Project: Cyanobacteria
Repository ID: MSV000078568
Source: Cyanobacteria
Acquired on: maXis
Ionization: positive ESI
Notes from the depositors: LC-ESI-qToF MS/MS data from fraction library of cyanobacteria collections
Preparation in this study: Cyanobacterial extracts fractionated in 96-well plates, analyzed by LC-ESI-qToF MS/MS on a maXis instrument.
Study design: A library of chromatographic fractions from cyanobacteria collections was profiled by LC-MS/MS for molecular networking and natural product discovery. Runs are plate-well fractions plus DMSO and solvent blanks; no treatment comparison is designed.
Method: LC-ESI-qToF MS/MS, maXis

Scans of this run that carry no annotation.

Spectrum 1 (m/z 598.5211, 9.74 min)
226.948|99 258.899|62 264.271|56 294.935|59 297.906|56 322.176|58 327.927|64 343.931|79 362.928|59 500.386|100 547.239|59 563.379|79 587.417|70 588.402|61 595.900|88 595.933|79 596.419|83 596.584|70

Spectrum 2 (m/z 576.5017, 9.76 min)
145.102|41 199.123|39 226.952|100 244.831|35 254.144|36 306.892|56 377.003|60 378.895|40 390.302|37 474.436|41 495.562|37 507.129|38 513.310|42 565.383|41 570.410|36 573.382|40 573.421|79 574.403|55

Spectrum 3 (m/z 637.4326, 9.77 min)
158.962|56 226.949|69 232.895|30 304.255|27 362.921|66 483.534|31 499.210|27 503.252|41 531.248|28 549.282|28 559.263|100 560.271|87 587.259|39 588.254|33 606.289|31 619.290|38 620.298|46 635.207|29

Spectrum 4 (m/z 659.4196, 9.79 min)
158.966|30 184.886|23 226.957|44 483.216|27 537.225|32 538.226|34 541.220|27 587.268|23 599.262|100 600.266|68 601.267|23 609.247|30 627.248|34 628.261|33 641.279|24 641.287|45 642.269|25 643.274|25

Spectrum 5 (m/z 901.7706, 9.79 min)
226.946|17 362.922|15 405.917|15 430.915|23 531.230|22 533.242|15 559.227|46 563.267|42 564.260|41 566.917|15 591.257|100 592.262|34 593.261|24 622.272|21 623.284|88 625.296|22 632.379|48 659.284|15

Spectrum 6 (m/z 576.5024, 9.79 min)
159.969|53 175.110|78 226.954|54 240.278|47 242.281|53 245.086|57 252.168|46 265.122|45 373.276|56 498.486|46 509.736|51 543.210|53 561.269|55 565.885|66 573.386|78 573.834|79 573.903|51 574.405|100

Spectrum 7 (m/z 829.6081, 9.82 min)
177.126|31 195.100|39 205.027|29 288.926|32 393.202|29 450.824|29 471.204|29 517.247|32 535.277|100 562.411|34 608.290|47 646.228|30 650.357|42 660.278|36 736.777|30 753.180|31 765.474|30 813.460|49

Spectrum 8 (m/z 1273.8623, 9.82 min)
242.926|5 244.921|5 341.236|4 430.903|5 559.262|9 600.960|5 619.293|18 620.295|10 636.297|5 637.299|100 638.301|69 639.316|10 641.643|5 659.286|5 660.285|6 911.693|4 1027.949|5 1256.143|5

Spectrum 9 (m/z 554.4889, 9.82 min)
133.093|81 134.110|56 185.138|70 202.097|66 209.862|62 215.188|66 243.211|62 268.167|68 276.147|73 298.672|59 358.771|78 368.986|92 461.377|60 472.924|68 551.365|100 551.634|77 552.217|57 552.366|68

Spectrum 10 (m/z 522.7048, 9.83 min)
96.051|67 112.988|68 157.100|87 220.942|65 271.324|60 285.142|79 305.364|63 310.227|84 315.168|60 384.178|62 388.847|67 417.787|97 483.259|60 484.292|76 488.342|79 519.438|65 520.314|73 520.574|100

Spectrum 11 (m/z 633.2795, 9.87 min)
158.962|73 224.160|25 226.950|51 304.145|24 305.055|24 362.923|56 430.909|89 486.199|24 504.244|40 531.230|38 542.252|29 559.270|100 560.273|23 578.284|30 587.262|77 598.914|23 619.289|74 631.768|23

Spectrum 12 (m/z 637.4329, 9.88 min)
158.962|24 226.951|62 239.092|28 362.925|42 423.226|34 430.909|26 498.901|26 503.246|42 516.237|25 559.269|83 560.270|100 588.260|25 619.291|66 620.297|32 634.158|36 634.409|65 635.154|42 637.430|28

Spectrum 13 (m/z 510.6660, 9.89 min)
154.975|15 177.110|20 226.947|19 254.282|20 265.949|20 270.319|18 282.313|28 286.304|16 306.903|19 309.891|24 372.159|17 400.735|16 410.501|18 412.209|18 428.886|17 449.254|16 465.859|19 508.578|100

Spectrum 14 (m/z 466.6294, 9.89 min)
76.991|65 156.991|65 224.113|100 229.877|85 242.281|67 253.019|78 261.078|96 324.807|87 339.157|87 366.327|67 426.126|82 460.160|78 464.297|72

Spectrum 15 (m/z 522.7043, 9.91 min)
105.068|29 114.840|29 184.889|55 188.102|40 252.872|30 268.262|33 320.864|65 345.176|37 388.856|39 395.216|41 421.137|38 437.093|33 486.322|33 496.578|32 519.341|36 519.410|29 520.577|100 520.804|34

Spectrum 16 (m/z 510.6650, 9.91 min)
160.975|23 206.886|23 226.951|30 254.281|45 255.287|26 256.287|23 258.275|35 283.321|34 330.282|29 337.788|29 367.227|26 410.465|29 422.355|28 445.786|23 463.286|29 489.324|36 499.349|27 508.579|100

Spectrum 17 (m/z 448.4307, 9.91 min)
144.097|6 222.154|7 226.946|5 264.721|5 310.880|5 323.217|4 366.240|6 366.336|100 367.338|44 368.338|5 383.145|6 446.362|6 446.786|5

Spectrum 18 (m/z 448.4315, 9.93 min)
108.953|2 235.131|4 235.155|3 263.770|2 366.335|100 367.339|26 368.342|4 415.735|2

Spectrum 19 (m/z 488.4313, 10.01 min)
152.125|68 158.962|100 184.884|55 207.104|71 282.216|45 303.181|59 351.202|46 352.692|45 352.905|48 401.169|44 442.200|45 459.272|49 477.350|45 477.837|52 485.344|46 485.778|82 486.054|43 486.356|38

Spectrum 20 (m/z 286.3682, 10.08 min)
81.999|25 95.119|23 127.146|21 129.086|21 142.124|26 155.183|25 158.122|32 160.178|22 186.090|22 205.874|29 209.111|27 218.121|21 218.947|31 220.212|24 220.929|21 250.814|24 273.143|24 284.299|100

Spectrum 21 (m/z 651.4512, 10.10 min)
226.955|22 242.925|15 421.238|14 473.226|21 485.227|17 499.206|26 503.242|14 515.243|20 549.281|21 559.269|100 560.270|78 561.279|25 577.277|17 578.286|32 579.288|27 587.263|27 633.307|29 634.311|21

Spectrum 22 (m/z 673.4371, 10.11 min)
158.962|41 220.937|36 336.221|34 368.273|34 378.834|32 405.009|33 500.195|46 510.239|36 554.231|34 599.260|100 600.265|84 606.492|33 628.254|36 629.349|37 642.910|36 655.283|60 670.412|40 671.516|39

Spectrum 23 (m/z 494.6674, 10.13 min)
158.025|31 226.254|36 226.952|51 226.982|34 242.279|100 268.304|33 270.314|70 286.309|31 286.818|42 288.917|36 318.793|37 335.828|46 362.921|43 380.851|33 424.891|33 481.551|33 490.783|47 492.546|34

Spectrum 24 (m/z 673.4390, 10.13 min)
482.208|14 537.230|19 549.496|11 554.232|13 555.248|15 561.265|12 582.252|18 583.269|31 584.266|13 599.262|100 600.267|55 601.275|12 609.245|24 627.258|58 628.265|31 629.254|12 629.308|19 655.283|22

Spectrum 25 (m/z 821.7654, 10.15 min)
119.084|46 158.962|50 198.971|44 226.952|100 261.146|53 430.907|50 455.715|49 459.209|53 467.532|59 483.282|57 523.620|49 582.788|44 652.300|71 673.327|49 705.012|46 797.041|46 818.518|46 819.594|91

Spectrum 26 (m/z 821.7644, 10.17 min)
148.001|49 158.966|45 226.944|67 266.180|39 269.993|41 282.895|40 283.039|46 291.121|39 362.922|49 430.922|40 477.290|40 523.334|46 537.343|60 560.509|40 582.342|46 678.499|45 725.620|50 819.597|100

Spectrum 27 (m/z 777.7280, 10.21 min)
133.087|42 154.095|43 226.954|90 235.201|63 302.150|48 313.276|51 314.254|38 325.235|44 362.920|37 385.100|43 393.297|100 413.210|57 413.267|73 430.917|40 497.307|71 569.323|61 625.403|45 697.471|40

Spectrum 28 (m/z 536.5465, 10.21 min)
95.085|5 135.114|5 157.098|9 169.104|5 185.131|5 195.112|5 201.165|5 239.176|5 265.943|5 267.230|5 291.902|5 444.374|16 445.379|7 446.385|6 495.296|100 496.301|37 497.309|10 498.297|5

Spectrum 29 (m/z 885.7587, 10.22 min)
226.952|4 301.145|3 413.265|29 414.266|6 494.564|55 495.298|100 495.568|21 496.301|27 497.306|8 549.253|2 819.603|2

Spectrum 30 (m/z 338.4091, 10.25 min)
111.113|41 128.105|50 135.112|71 149.136|46 153.160|50 163.145|46 181.204|51 198.185|46 205.199|52 223.202|42 242.276|45 246.073|46 247.235|42 297.989|51 298.068|47 303.304|100 321.315|62 322.321|57

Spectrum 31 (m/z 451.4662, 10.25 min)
122.051|10 137.055|12 171.009|12 207.179|12 221.224|13 301.140|20 317.895|10 325.167|19 378.881|11 385.170|13 413.264|100 413.300|23 414.268|31 414.313|13 415.209|12 415.306|11 432.207|13 449.378|12

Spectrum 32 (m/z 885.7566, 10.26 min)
158.968|8 226.953|16 242.958|8 257.202|8 288.912|8 376.302|9 413.258|21 466.539|8 494.391|9 494.563|100 495.566|68 496.317|13 496.572|16 531.241|10 577.234|8 611.295|11 816.541|9 819.586|15

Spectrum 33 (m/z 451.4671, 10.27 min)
135.082|34 195.983|35 219.048|35 256.265|39 270.310|33 280.811|38 316.148|35 319.230|44 324.195|33 367.365|42 413.212|47 413.262|100 414.268|23 419.824|37 428.146|36 448.364|38 448.952|33 449.200|56

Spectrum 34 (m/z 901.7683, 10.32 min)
226.951|22 476.261|10 531.237|31 532.244|11 559.235|29 563.262|55 564.268|14 565.274|13 591.260|100 592.262|50 593.260|11 617.397|9 622.274|32 623.285|69 624.291|31 625.298|15 762.511|11 763.518|11

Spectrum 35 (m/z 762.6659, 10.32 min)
107.083|44 242.927|100 251.197|46 313.263|45 342.244|47 410.793|52 430.907|83 446.282|46 489.999|49 497.312|91 498.378|44 511.610|49 522.611|56 566.888|48 610.887|44 637.610|49 670.123|47 744.496|64

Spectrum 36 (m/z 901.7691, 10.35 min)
226.950|21 362.921|13 485.232|12 515.236|13 531.238|31 549.242|18 559.232|32 560.237|20 563.263|94 564.263|20 591.259|100 592.261|66 593.258|24 622.273|27 623.283|84 624.285|38 762.495|25 763.510|41

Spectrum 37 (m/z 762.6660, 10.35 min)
157.992|39 160.900|42 160.983|39 218.912|35 226.948|40 300.219|35 453.360|35 467.050|36 467.369|39 481.019|40 491.930|35 496.291|49 582.692|39 596.876|42 702.516|38 728.506|36 758.703|39 760.873|100

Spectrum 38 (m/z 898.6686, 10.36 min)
226.948|39 487.245|16 494.570|18 515.243|23 531.238|42 532.242|18 559.227|47 560.239|23 563.265|68 591.258|99 592.261|69 593.261|26 622.279|30 623.285|100 624.287|65 762.507|42 854.531|17 869.566|22

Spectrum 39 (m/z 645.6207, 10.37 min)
117.054|55 123.118|58 135.075|63 200.956|63 207.133|54 231.029|65 294.940|48 362.924|57 442.872|51 507.131|51 575.820|51 576.961|47 582.395|54 596.103|48 598.272|53 643.103|47 643.289|53 643.402|100

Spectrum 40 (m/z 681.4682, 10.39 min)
158.957|55 226.945|35 326.148|34 448.259|53 493.256|60 547.268|42 565.283|82 575.261|49 579.293|82 580.317|43 593.310|61 594.319|100 595.324|57 596.323|82 621.310|60 635.284|57 650.412|35 655.747|35

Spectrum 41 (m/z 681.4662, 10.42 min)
226.962|20 263.164|16 336.128|16 439.212|15 456.877|17 491.215|22 493.255|23 494.255|21 565.283|38 575.258|17 576.267|22 593.307|19 594.320|100 595.318|72 613.334|26 616.385|17 621.303|20 666.986|16

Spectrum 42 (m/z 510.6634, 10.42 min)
117.093|8 240.271|8 254.281|25 256.301|8 282.310|24 286.312|19 289.796|9 304.695|8 366.326|9 397.152|8 422.476|8 442.856|8 487.541|10 487.809|10 492.548|18 508.298|9 508.329|9 508.580|100

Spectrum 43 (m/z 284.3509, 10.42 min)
107.082|84 127.145|75 146.085|100 155.199|68 174.951|86 204.863|68 216.924|73 216.992|71 233.824|70 266.272|71

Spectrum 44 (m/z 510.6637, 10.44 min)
158.962|6 221.189|5 226.960|7 255.292|6 258.280|5 282.311|11 283.315|8 296.329|5 306.891|7 318.795|8 371.148|5 371.175|5 393.207|6 466.501|5 491.468|6 492.549|11 499.343|5 508.580|100

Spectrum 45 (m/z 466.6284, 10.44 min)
226.956|66 242.277|100 285.059|47 332.812|46 354.962|55 371.811|68 375.176|58 400.820|74 426.288|67 463.267|49 464.307|55

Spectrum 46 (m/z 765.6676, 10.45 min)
172.805|22 195.007|25 200.951|20 218.916|19 226.951|90 243.933|23 291.189|20 294.955|20 357.204|24 359.072|26 497.305|100 509.270|51 510.278|25 511.278|24 522.599|24 741.798|21 762.518|23 763.510|36

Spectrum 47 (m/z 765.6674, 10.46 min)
58.000|17 144.095|21 146.981|18 158.966|23 203.070|19 226.225|18 226.951|100 347.185|18 430.909|31 497.311|40 498.894|24 509.276|64 510.270|24 523.611|21 566.884|20 634.883|21 762.517|19 763.521|19

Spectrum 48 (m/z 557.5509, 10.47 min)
107.088|74 151.106|88 200.954|91 205.188|97 216.927|91 268.961|67 294.937|72 356.918|86 362.932|79 480.173|100 498.325|77 524.339|77 528.752|70 544.499|77 554.575|75 554.859|98 555.405|67 555.835|82

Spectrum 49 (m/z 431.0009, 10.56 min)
96.100|5 104.068|6 119.084|5 156.984|5 158.962|16 189.155|5 216.948|6 226.951|100 227.952|6 243.030|5 294.939|6 307.811|5 320.861|11 340.362|5 362.922|6 363.923|6 429.324|8 429.372|27

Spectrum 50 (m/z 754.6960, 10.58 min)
158.962|22 208.838|25 226.950|66 282.906|30 362.926|22 480.130|27 510.584|25 561.895|22 578.510|100 579.514|70 590.472|23 687.810|25 707.372|22 709.374|32 710.379|22 711.375|23 739.306|23 754.692|25

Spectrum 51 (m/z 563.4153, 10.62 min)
158.959|22 226.949|85 288.923|20 294.930|20 362.927|100 433.202|36 434.242|37 435.253|72 436.254|26 447.217|31 448.229|20 461.235|47 462.234|25 473.231|31 498.930|20 535.269|60 536.301|27 561.390|25

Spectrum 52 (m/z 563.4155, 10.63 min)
158.964|27 226.950|69 294.937|22 362.924|100 430.913|41 433.277|14 435.251|39 436.255|31 447.216|69 461.234|26 507.280|18 517.257|16 534.262|35 535.302|70 536.276|25 536.319|31 548.274|17 561.392|26

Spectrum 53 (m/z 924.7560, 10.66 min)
168.030|16 226.950|42 430.913|17 537.227|92 538.228|36 567.249|14 582.219|19 613.246|63 614.242|32 615.274|14 632.386|21 645.270|87 646.271|46 647.274|17 840.399|19 878.551|17 922.016|100 923.011|29

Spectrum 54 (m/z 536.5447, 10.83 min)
121.101|19 147.116|24 157.101|19 169.098|18 175.146|16 177.164|16 185.131|15 203.174|27 216.183|18 226.948|16 243.210|15 355.262|18 430.358|17 444.376|100 445.378|53 470.368|18 471.794|18 534.331|16

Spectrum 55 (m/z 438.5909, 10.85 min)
72.023|36 176.947|40 185.893|35 214.263|38 226.950|36 255.874|35 296.337|35 309.305|37 322.050|34 338.702|35 346.782|34 371.159|100 371.332|34 372.174|35 395.017|34 399.423|36 407.219|39 435.252|41

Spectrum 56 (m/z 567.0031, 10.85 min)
158.963|53 163.106|8 178.092|8 226.951|100 259.930|9 270.330|11 294.939|20 341.255|10 352.799|9 362.925|35 364.946|9 387.903|10 430.913|59 453.218|8 506.564|10 520.585|9 564.333|8 565.429|10

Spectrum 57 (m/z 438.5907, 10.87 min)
127.149|34 226.958|34 238.125|28 239.149|31 242.281|56 270.317|26 298.787|26 301.144|32 302.050|26 315.157|29 320.893|28 322.281|34 357.158|27 371.158|100 372.164|28 383.801|26 397.952|26 436.480|49

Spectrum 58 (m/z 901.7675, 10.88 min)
226.951|100 362.929|17 430.913|14 531.236|31 532.238|16 559.236|18 563.264|89 564.268|17 581.302|14 591.258|89 592.259|26 623.285|77 624.285|43 625.298|48 626.302|40 634.873|19 770.854|22 869.546|13

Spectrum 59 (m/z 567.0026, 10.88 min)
90.979|10 158.963|43 177.161|10 185.128|11 224.886|10 226.949|100 235.140|11 294.938|14 299.303|10 300.306|11 311.274|12 362.925|51 363.929|10 366.424|13 367.022|10 430.911|34 436.259|10 564.313|13

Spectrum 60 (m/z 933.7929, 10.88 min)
226.947|26 418.260|18 537.221|100 538.226|25 565.247|38 566.276|21 593.273|31 594.269|18 594.336|22 595.278|19 608.264|18 613.243|56 614.249|30 629.232|17 653.296|27 659.284|72 866.660|23 931.592|69
